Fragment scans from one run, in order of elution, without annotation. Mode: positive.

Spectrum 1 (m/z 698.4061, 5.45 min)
strong (>30%): 153.1219 315.1015 331.1402 409.2947 503.2494 555.3616
medium (5-30%): 85.0287 127.0265 161.0622 163.0583 169.0457 171.0742 177.0103 181.1557 189.1072 195.0174 199.1642 203.0199 209.0767 211.1315 239.0899 245.0304 255.0549 271.1191 275.1326 300.1305 305.1201 307.2057 310.1658 316.0930 333.1475 368.2784 409.0921 410.2796 425.1999 537.2143

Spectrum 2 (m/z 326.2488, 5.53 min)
strong (>30%): 326.2477
medium (5-30%): 68.0058 115.1145 116.9821 146.0594 149.0091 159.0704 160.0768 172.0777 184.0736 185.0153 185.0835 186.1048 188.0751 191.0236 214.1252 221.0982 237.0804 245.1066 253.1142 263.1167 269.9240 271.1203 272.1276 289.1353 307.1387 308.2008 324.2265
weak (<5%): 190.0437 203.0653 273.1379 281.1216 294.0768

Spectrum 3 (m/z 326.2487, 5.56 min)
strong (>30%): 184.0768 326.2489
medium (5-30%): 98.9761 112.0511 134.9998 159.0643 169.0791 170.0501 172.0742 185.0843 186.0917 201.1083 203.0473 217.0687 222.0935 254.0585 271.1244 307.1390
weak (<5%): 130.0544 147.0164 168.9962 171.0324 173.0845 195.0977 209.0861 228.0989 237.1101 263.1190 272.1227 282.3049 289.1356 303.1085

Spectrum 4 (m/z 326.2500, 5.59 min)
strong (>30%): 184.0771 326.2506
medium (5-30%): 98.0588 120.0282 131.0157 132.0831 159.0683 172.0778 177.0274 185.0196 185.0849 186.0885 187.1063 203.0274 203.0976 221.0961 253.1181 256.1659 271.1156 290.1228
weak (<5%): 153.0432 153.1379 167.0216 168.1025 174.0801 188.0753 199.0887 200.1062 201.0903 233.0738 245.1151 257.0746 272.1214 289.1323 296.0041 315.1554

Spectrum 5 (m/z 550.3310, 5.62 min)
strong (>30%): 169.0424 211.1299 357.1915 407.2823
medium (5-30%): 135.1181 140.9893 147.0780 161.1269 182.1607 203.0289 207.0172 220.0177 221.0312 225.0380 227.0889 237.1073 239.0768 249.2753 250.1718 259.1223 273.1378 281.1384 289.1243 298.3441 305.1323 307.1274 309.2022 313.1326 331.1429 333.3102 341.1290 349.1455 391.1591 409.1440 427.1691 451.2382

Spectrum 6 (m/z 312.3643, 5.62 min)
strong (>30%): 107.9664 145.0597 147.1089 175.0649 184.0696 186.0550 188.0702 199.0704 203.0925 245.0931 254.2918 296.3365 297.3321
medium (5-30%): 98.9759 176.9848 187.0624 222.1311 227.0839 235.0824 270.1857 271.1190

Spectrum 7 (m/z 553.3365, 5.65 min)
strong (>30%): 211.1332 357.1895 407.2730 409.2750
medium (5-30%): 71.0454 149.0245 153.1297 169.0479 187.0507 189.0727 201.0010 205.0317 227.0888 237.0310 237.1390 254.0681 259.1324 273.1271 286.1837 297.2769 298.3439 303.1634 305.1253 313.1212 315.1433 355.3420 358.1833 359.1852 385.2216 389.2589 391.1667 397.2031 408.2787 410.2835 453.2304 550.6570

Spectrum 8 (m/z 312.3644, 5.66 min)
strong (>30%): 312.3615
medium (5-30%): 174.0629 175.0626 186.0590 188.0685 271.1188 296.3242 297.3428 307.1272 310.2516
weak (<5%): 146.9697 172.0839 203.0469 227.0888

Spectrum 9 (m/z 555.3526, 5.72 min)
strong (>30%): 211.1273 340.3228 357.1876 409.2912 555.3486
medium (5-30%): 82.0519 84.0792 169.0456 208.1283 219.0355 230.1343 239.1604 271.1924 273.1378 274.1394 275.1641 283.1442 283.2691 284.2600 304.1631 306.3459 309.1189 341.3173 358.2155 359.6808 385.2281 398.1439 407.2747 410.3089 423.4096 441.2608 445.2867 462.2857 537.3537 552.1018 553.3340

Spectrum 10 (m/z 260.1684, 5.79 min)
strong (>30%): 175.0612 260.1690
medium (5-30%): 105.0655 147.0680 161.0460 163.1396 176.0639 188.0688 189.1517 258.1587
weak (<5%): 230.1537

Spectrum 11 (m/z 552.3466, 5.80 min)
strong (>30%): 72.0536 158.9980 179.0257 211.1324 213.1236 226.1582 227.0889 265.1179 273.1476 283.2585 287.1271 288.1930 298.3441 305.1356 313.1214 329.1110 357.1889 385.2195 409.2954 410.2873 442.1853 550.6304
medium (5-30%): 85.0286 163.0745 171.1348 221.1079 237.1195 263.1186 264.0648 274.1395 341.2467 349.1632 432.2031 438.8141 475.2024 550.3330

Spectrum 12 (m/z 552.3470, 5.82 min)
strong (>30%): 211.1306 357.1919 385.2192 409.2919 550.6237
medium (5-30%): 71.0456 85.0288 134.9998 159.0025 163.0341 181.1655 196.0158 203.0110 207.0175 221.1162 223.0540 239.1560 262.1790 263.0363 269.0977 272.2015 273.1045 287.1232 292.1527 309.1530 313.1219 316.2086 323.1313 348.1345 349.1461 351.1618 373.1633 382.1685 391.2746 393.3262 419.1715

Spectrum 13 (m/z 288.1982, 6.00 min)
strong (>30%): 175.0591 186.0536 286.1824
medium (5-30%): 69.0716 119.0942 146.0628 147.0601 158.0628 159.0784 162.0532 172.0757 176.0650 177.0696 184.0799 187.0640 188.0708 189.0875 198.0824 200.0738 201.0810 228.0794 235.1216
weak (<5%): 174.0630

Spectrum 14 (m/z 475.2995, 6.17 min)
strong (>30%): 251.0513 307.1066 363.1729
medium (5-30%): 70.0657 101.0730 154.9411 162.1396 170.8903 175.0169 210.9700 242.9257 252.0436 308.1172 311.1841 331.2069 339.2124 371.3177 419.2317 420.2151 459.3709
weak (<5%): 364.1970

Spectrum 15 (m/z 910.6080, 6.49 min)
strong (>30%): 162.0759 575.5026 577.5115 578.5240
medium (5-30%): 85.1049 95.0896 126.0583 135.1153 149.1384 231.7419 239.2348 240.2210 265.2612 313.2616 314.2724 334.0898 335.0925 339.2919 340.2869 360.3334 370.2742 421.2739 435.2954 453.4064 483.1826 495.3355 496.3148 523.3231 576.5042 579.5236 580.5397 639.4949 714.5286
weak (<5%): 163.0789 400.6655 538.3936

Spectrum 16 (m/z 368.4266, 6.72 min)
strong (>30%): 109.1019 121.0918 330.0597 366.2016

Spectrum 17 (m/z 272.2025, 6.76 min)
strong (>30%): 159.0687 272.2007
medium (5-30%): 130.0689 143.0707 145.0445 154.0541 160.0770 166.0674 172.0789 183.1343 184.0755 185.0777 186.0892 187.0975 219.9801 242.1519 270.1851

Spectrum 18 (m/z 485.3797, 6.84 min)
strong (>30%): 485.3755
medium (5-30%): 81.0675 109.1085 169.9666 193.1878 239.1160 270.1855 286.1729 325.2828 333.2168 365.7746 367.2755 410.2144 411.2220 465.4841 470.4203 481.3492 483.3791

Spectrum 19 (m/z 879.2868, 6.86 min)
strong (>30%): 471.1044 473.1028
medium (5-30%): 172.1146 472.1075 474.1047
weak (<5%): 116.0543 117.0553 173.1207 174.1050 174.1866 204.0928 286.0372 288.0376 359.1733 395.1606 475.0929 524.7276 575.8352

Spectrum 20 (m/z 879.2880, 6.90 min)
strong (>30%): 471.1048 473.1018
medium (5-30%): 116.0539 172.1160 286.0341 472.1080 474.1088
weak (<5%): 173.1170 287.0334 288.0341 397.1522 475.1020

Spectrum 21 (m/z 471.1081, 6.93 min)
strong (>30%): 172.1155
medium (5-30%): 116.0537 173.1175 287.0355 288.0172 471.1122
weak (<5%): 86.0955 117.0576 128.1564 148.0609 167.0703 174.1083 208.0726 217.1053 247.2359 252.1914 261.1776 280.1231 316.0825 411.3245 427.4182 435.3480 468.3431 469.3554

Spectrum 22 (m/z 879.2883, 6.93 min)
strong (>30%): 471.1017 473.0988
medium (5-30%): 116.0524 172.1184 286.0328 472.1069 474.1072
weak (<5%): 128.1464 173.1303 208.0664 210.0817 268.0275 270.0353 273.1686 287.0299 328.0816 330.2557 367.3236 380.1383 407.2625 410.2523 440.8178 470.7953 473.8957 475.1100 548.4221 659.2772

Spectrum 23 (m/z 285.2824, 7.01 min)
strong (>30%): 175.0623 186.0540 198.0911
medium (5-30%): 143.0704 146.0592 160.0846 170.0580 172.1005 174.0572 187.0534 188.0704 189.0726 192.0731 202.0818 203.0922 214.0828 237.8854 244.1690 279.2069

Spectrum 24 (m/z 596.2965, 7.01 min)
strong (>30%): 596.2924
medium (5-30%): 109.1017 175.1408 189.1164 247.2463 299.0597 311.2514 318.2511 523.8659 593.4188

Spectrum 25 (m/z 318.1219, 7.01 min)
strong (>30%): 260.0562 262.0628 316.1168 316.2594
medium (5-30%): 81.0675 103.0563 105.0719 107.0495 114.0091 119.0909 135.1170 154.0193 157.0188 163.1091 167.0376 182.1003 192.0642 196.0731 197.0823 216.0645 217.0362 218.0459 224.9230 231.0535 255.1154 261.0652 286.2266 300.0908 300.2382 301.0999 301.2347 302.0944 315.2115 318.1182
weak (<5%): 181.0867

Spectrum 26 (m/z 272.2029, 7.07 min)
strong (>30%): 172.0732 270.1807 272.2016
medium (5-30%): 159.0670 168.0772 173.0719 174.0880 175.0649 183.0735 184.0735 185.0831 186.0804 187.0620 188.0741 196.1046 202.0943 240.1519 270.3007
weak (<5%): 160.0847

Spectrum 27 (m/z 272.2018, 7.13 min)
strong (>30%): 159.0688 172.0769 184.0738 270.1835 272.2011
medium (5-30%): 69.0715 109.0951 158.0668 173.0802 174.0459 177.0483 186.1566 187.0990
weak (<5%): 160.0728 161.0700 167.0705 176.0614 185.0731 186.0917 199.1102 200.0997 270.3110

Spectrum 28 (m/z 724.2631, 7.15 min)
strong (>30%): 683.2305 684.2332 685.2251
medium (5-30%): 359.0460 415.1060 433.1288 667.1960 668.2122 669.1898 686.2338
weak (<5%): 210.0727 244.9662 254.1042 260.1581 331.0325 333.0369 352.0808 360.0440 381.0731 383.0617 399.0812 401.0703 403.1239 405.0996 417.0919 449.1139 493.1593 495.0836 549.1990 587.2795 627.1753 629.1722 670.1927 674.1060 685.4418 703.2389

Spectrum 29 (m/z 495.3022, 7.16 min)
strong (>30%): 495.2963
medium (5-30%): 102.0879 160.0764 175.1491 227.1749 239.1551 254.0880 270.1956 298.3544 361.2412 363.3158 413.2662 440.9386 441.7688 451.2913 457.3047 478.4721 493.3289

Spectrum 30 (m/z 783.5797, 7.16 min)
strong (>30%): 393.2955 413.2653
medium (5-30%): 301.1386 303.1518 391.2758 392.2897 394.3035 414.2651
weak (<5%): 100.0758 180.8979 189.0160 195.1059 243.1142 244.1651 260.1693 262.0748 281.1738 286.1940 295.2249 310.1838 314.2099 395.2866 396.3264 411.3295 412.3214 412.8795 415.2762 454.3024 481.0550 484.4020 515.0041 595.1119 669.1834 780.5076

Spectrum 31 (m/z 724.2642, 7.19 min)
strong (>30%): 683.2313 684.2321
medium (5-30%): 120.9653 261.1606 319.1574 333.0275 359.0472 387.3681 399.0720 405.1046 415.1096 458.5236 526.3630 579.5161 668.2057 675.6292 683.4154 685.2342 701.2402
weak (<5%): 180.1015 242.1907 252.1207 253.0729 322.3002 330.2715 332.2164 335.0222 346.2328 385.2691 414.2774 494.1583 580.5283 628.1492 630.1477 667.2225 722.4896

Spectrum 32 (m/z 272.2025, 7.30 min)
strong (>30%): 159.0660 172.0737 184.0758 185.0804 270.1835
medium (5-30%): 70.0656 124.0696 128.0629 146.0641 160.0766 168.0814 171.0986 173.0821 175.0682 182.9011 183.0649 186.0897 198.1180 200.0733 201.1078 214.1294 228.1368

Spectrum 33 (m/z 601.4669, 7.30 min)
strong (>30%): 601.4626
medium (5-30%): 260.1645 261.1649
weak (<5%): 160.9892 181.0953 197.0608 197.1861 208.1465 212.0824 231.1117 262.1886 312.1630 325.2827 373.2977 385.2458 491.4281 516.9882 535.4103 598.4888 598.6163 599.4487

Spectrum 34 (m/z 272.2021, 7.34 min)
strong (>30%): 159.0653 184.0745 270.1857 272.2003
medium (5-30%): 160.0691 168.0773 172.0787 175.0586 185.0833 186.0615 198.0854 202.0763 212.0640
weak (<5%): 130.0615 146.0562 171.0987 177.1034 200.0983

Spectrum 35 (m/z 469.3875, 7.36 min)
strong (>30%): 469.3844
medium (5-30%): 172.1136
weak (<5%): 116.0531 130.1559 163.1069 165.1319 174.1132 188.0136 189.0902 226.1579 249.1744 254.2102 266.1044 276.2751 286.0338 346.3044 356.1593 378.9594 383.3022 426.3259 429.2955 442.1177 466.3507 466.5305 467.1081 467.3619 467.5398

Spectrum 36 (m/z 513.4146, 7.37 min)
strong (>30%): 513.4107
medium (5-30%): 172.1153 174.0544 199.0612 253.2660 260.1593 288.0304 288.1819 471.1040 473.1097 510.4752
weak (<5%): 95.0834 116.0531 123.1130 241.1704 258.1891 324.0653 324.2604 332.1704 382.2796 383.8140 442.3054 449.2090 466.3783 475.4658 492.3894 496.4712 497.4659 510.2493 510.3666 511.4171

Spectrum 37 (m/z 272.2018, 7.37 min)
strong (>30%): 159.0668 270.1834 272.2004
medium (5-30%): 130.0614 168.0808 172.0755 173.0803 175.0649 183.0649 184.0733 185.0785 186.0899 256.1305
weak (<5%): 143.0704 144.0786 160.0766 170.0580 176.0699 182.1003 187.0448 198.0859 228.0983 230.1631 243.1144 270.3112

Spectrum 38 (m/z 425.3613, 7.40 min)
strong (>30%): 423.3237 425.3571
medium (5-30%): 391.2667 407.2851 408.2923
weak (<5%): 151.1403 156.1014 163.1555 191.1904 194.0122 201.1617 203.1746 213.0764 225.1426 271.1602 349.2636 363.2426 379.2565 393.2927 409.3104

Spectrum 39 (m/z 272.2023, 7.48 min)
strong (>30%): 184.0769 272.2018
medium (5-30%): 95.0838 130.0765 158.0675 159.0709 160.0735 168.0780 172.0802 173.0810 174.0887 175.0617 185.0854 186.0947 187.0979 188.0669 198.0919 199.0890 226.1205 233.9996 270.1912
weak (<5%): 245.1172

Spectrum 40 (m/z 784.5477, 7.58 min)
strong (>30%): 122.0974
medium (5-30%): 118.0877 123.1012 124.0908 495.2550
weak (<5%): 215.1009 328.1289 358.0630 386.8424 439.1881 440.2039 444.3594 473.0789 496.2448 505.3308 506.4633 551.3400 607.4026 632.5037 663.4581 664.4882 686.4097 782.1666 782.5526

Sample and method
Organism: Pseudomonas aeruginosa
Instrument: microTOF LC
Run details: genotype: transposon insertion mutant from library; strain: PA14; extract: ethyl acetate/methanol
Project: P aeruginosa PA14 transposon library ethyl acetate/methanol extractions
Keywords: proteomics
Accession: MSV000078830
